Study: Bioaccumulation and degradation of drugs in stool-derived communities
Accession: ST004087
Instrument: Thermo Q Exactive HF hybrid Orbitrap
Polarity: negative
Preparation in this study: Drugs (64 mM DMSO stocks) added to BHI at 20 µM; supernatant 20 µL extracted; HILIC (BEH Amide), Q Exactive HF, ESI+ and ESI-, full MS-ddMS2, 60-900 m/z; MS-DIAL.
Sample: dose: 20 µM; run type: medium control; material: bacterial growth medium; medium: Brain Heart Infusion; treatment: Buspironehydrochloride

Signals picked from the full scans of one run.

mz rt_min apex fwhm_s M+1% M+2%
330.167 2.20 2.9e5 5 - -
308.102 2.20 2.6e5 2 - -
192.033 2.20 2.5e5 2 - -
201.088 2.20 2.4e5 4 - -
386.194 2.20 2.2e5 2 - -
293.091 2.20 2.2e5 3 - -
353.147 2.20 2.0e5 2 - -
295.052 2.20 1.9e5 2 - -
180.899 2.20 1.8e5 4 - -
459.320 2.20 1.5e5 1 - -
353.112 2.20 1.4e5 2 - -
287.115 2.20 1.3e5 2 - -
223.072 2.21 1.4e6 2 9 -
356.129 2.21 1.3e6 3 22 -
392.106 2.21 1.2e6 2 16 34
350.185 2.21 1.2e6 4 17 -
256.119 2.21 1.0e6 2 - -
302.151 2.21 9.7e5 2 31 -
266.091 2.21 7.0e5 2 - -
127.025 2.21 7.0e5 2 - -
592.292 2.21 6.7e5 2 - -
380.196 2.21 6.6e5 2 - -
160.849 2.21 6.0e5 5 - -
166.017 2.21 5.4e5 2 - -
324.157 2.21 4.8e5 5 - -
164.796 2.21 4.8e5 3 - -
360.133 2.21 4.4e5 2 - -
94.924 2.21 4.4e5 5 - -
234.044 2.21 4.3e5 3 - -
338.128 2.21 4.3e5 2 - -
230.067 2.21 3.8e5 3 - -
132.867 2.21 3.3e5 3 - -
164.872 2.21 3.2e5 4 - -
272.125 2.21 3.2e5 3 - -
292.096 2.21 3.1e5 2 - -
261.046 2.21 2.8e5 2 - -
359.146 2.21 2.7e5 3 - -
111.008 2.21 2.4e5 4 - -
269.037 2.21 2.4e5 3 - -
320.125 2.21 2.3e5 3 - -
188.056 2.21 2.3e5 8 - -
285.146 2.21 2.2e5 4 - -
469.230 2.21 2.2e5 2 - -
407.206 2.21 2.2e5 5 - -
268.088 2.21 2.1e5 3 - -
232.119 2.21 1.9e5 3 - -
185.031 2.21 1.9e5 5 - -
302.066 2.21 1.8e5 2 - -
333.130 2.21 1.8e5 6 - -
83.530 2.21 1.8e5 2 - -
435.238 2.21 1.5e5 4 - -
369.106 2.21 1.4e5 4 - -
687.421 2.22 9.5e5 2 31 -
210.931 2.22 8.7e5 2 - -
177.040 2.22 8.6e5 3 - -
427.220 2.22 8.4e5 2 - -
463.197 2.22 7.8e5 3 - -
132.946 2.22 7.4e5 4 - -
160.833 2.22 7.2e5 3 - -
159.845 2.22 6.8e5 4 - -
162.830 2.22 6.6e5 3 - -
217.030 2.22 6.4e5 5 - -
230.115 2.22 6.3e5 3 - -
164.875 2.22 5.8e5 5 - -
72.942 2.22 5.6e5 3 - -
407.113 2.22 5.6e5 2 - -
183.015 2.22 4.4e5 3 - -
602.332 2.22 4.3e5 2 - -
482.299 2.22 4.2e5 2 - -
230.153 2.22 3.5e5 4 - -
116.017 2.22 3.2e5 3 - -
172.842 2.22 3.1e5 4 - -
134.943 2.22 3.1e5 2 - -
301.070 2.22 3.1e5 3 - -
168.831 2.22 2.8e5 3 - -
289.140 2.22 2.8e5 3 - -
174.839 2.22 2.6e5 5 - -
160.828 2.22 2.6e5 3 - -
200.805 2.22 2.5e5 3 - -
78.958 2.22 2.3e5 3 - -
83.529 2.22 2.2e5 3 - -
348.193 2.22 2.1e5 3 - -
66.284 2.22 2.0e5 3 - -
708.358 2.22 2.0e5 1 - -
66.283 2.22 1.9e5 3 - -
132.029 2.22 1.9e5 5 - -
254.151 2.22 1.8e5 2 - -
430.185 2.22 1.8e5 4 - -
172.061 2.22 1.6e5 3 - -
157.862 2.22 1.4e5 5 - -
74.535 2.22 1.4e5 3 - -
74.536 2.22 1.3e5 3 - -
564.260 2.22 1.3e6 2 41 36
153.868 2.22 1.2e6 4 - -
134.894 2.22 1.1e6 3 - -
155.865 2.22 8.6e5 4 - -
417.218 2.22 8.1e5 2 - -
453.195 2.22 6.3e5 3 - -
557.332 2.22 4.7e5 2 - -
185.165 2.22 4.1e5 4 - -
429.182 2.22 3.8e5 5 - -
285.076 2.22 3.2e5 3 - -
428.189 2.22 2.8e5 4 - -
227.033 2.22 2.7e5 3 - -
236.929 2.22 2.7e5 3 - -
651.325 2.22 2.6e5 3 - -
135.894 2.22 1.6e5 3 - -
290.139 2.23 6.4e5 3 - -
70.945 2.23 5.9e5 3 - -
174.946 2.23 5.0e5 3 - -
326.115 2.23 4.1e5 2 - -
314.063 2.23 3.8e5 3 - -
372.144 2.23 3.4e5 3 - -
328.113 2.23 3.2e5 3 - -
274.141 2.23 3.0e5 4 - -
219.008 2.23 2.1e5 2 - -
370.099 2.23 1.6e5 3 - -
100.933 2.23 1.5e5 2 - -
82.971 2.24 1.4e6 3 - -
117.018 2.24 1.2e6 2 - -
315.057 2.24 9.0e5 4 - -
327.135 2.24 5.5e5 3 - -
368.102 2.24 5.2e5 3 - -
142.972 2.24 4.8e5 3 - -
87.972 2.24 3.7e5 3 - -
136.891 2.24 3.6e5 3 - -
363.112 2.24 3.5e5 2 - -
231.044 2.24 1.7e5 4 - -
329.127 2.25 1.1e6 3 18 30
140.975 2.25 4.9e5 3 - -
332.126 2.25 4.4e5 3 - -
195.976 2.25 3.1e5 3 - -
89.969 2.25 2.9e5 2 - -
183.082 2.25 2.8e5 3 - -
279.099 2.25 2.5e5 2 - -
193.979 2.25 2.2e5 3 - -
197.973 2.25 2.2e5 3 - -
172.957 2.25 2.1e5 3 - -
144.969 2.25 1.5e5 2 - -
301.060 2.25 1.4e5 2 - -
373.177 2.25 5.2e5 2 - -
170.056 2.25 4.5e5 2 - -
215.082 2.25 4.4e5 2 - -
488.262 2.25 4.4e5 3 - -
159.029 2.25 2.5e5 3 - -
425.193 2.25 2.5e5 3 - -
265.083 2.25 1.8e5 2 - -
427.185 2.26 1.4e6 4 - -
200.067 2.26 1.0e6 2 - -
328.094 2.26 9.0e5 1 - -
221.024 2.26 8.7e5 1 - -
370.154 2.26 6.6e5 2 - -
299.102 2.26 6.1e5 2 - -
238.041 2.26 5.7e5 2 - -
362.186 2.26 5.7e5 2 - -
231.098 2.26 4.8e5 4 - -
334.177 2.26 4.1e5 5 - -
198.808 2.26 4.0e5 5 - -
152.002 2.26 3.7e5 2 - -
132.867 2.26 3.3e5 2 - -
228.037 2.26 3.2e5 2 - -
483.246 2.26 2.9e5 5 - -
129.038 2.26 2.7e5 4 - -
423.181 2.26 2.7e5 3 - -
88.003 2.26 2.2e5 4 - -
319.094 2.26 2.1e5 4 - -
309.109 2.26 2.1e5 2 - -
217.083 2.26 2.1e5 5 - -
352.027 2.26 1.8e5 2 - -
443.287 2.26 1.5e5 3 - -
199.072 2.26 1.4e5 4 - -
259.816 2.27 1.4e6 1 - -
286.141 2.27 1.4e6 2 - -
205.839 2.27 1.3e6 1 - -
207.836 2.27 1.3e6 1 - -
405.155 2.27 1.3e6 2 - -
245.114 2.27 1.1e6 2 - -
252.057 2.27 1.0e6 2 - -
369.178 2.27 9.6e5 2 - -
300.157 2.27 6.0e5 2 - -
231.932 2.27 5.1e5 2 - -
527.192 2.27 4.9e5 1 - -
209.834 2.27 4.7e5 1 - -
167.001 2.27 4.4e5 2 - -
254.067 2.27 3.5e5 2 - -
247.049 2.27 3.5e5 2 - -
320.102 2.27 3.4e5 2 - -
462.246 2.27 3.3e5 2 - -
212.056 2.27 3.2e5 3 - -
197.758 2.27 3.1e5 3 - -
202.072 2.27 2.9e5 1 - -
245.078 2.27 2.8e5 2 - -
449.181 2.27 2.8e5 4 - -
491.215 2.27 2.7e5 2 - -
195.761 2.27 2.6e5 5 - -
112.040 2.27 2.3e5 2 - -
413.205 2.27 2.3e5 3 - -
322.118 2.27 2.2e5 2 - -
127.869 2.27 2.0e5 5 - -
146.045 2.27 2.0e5 6 - -
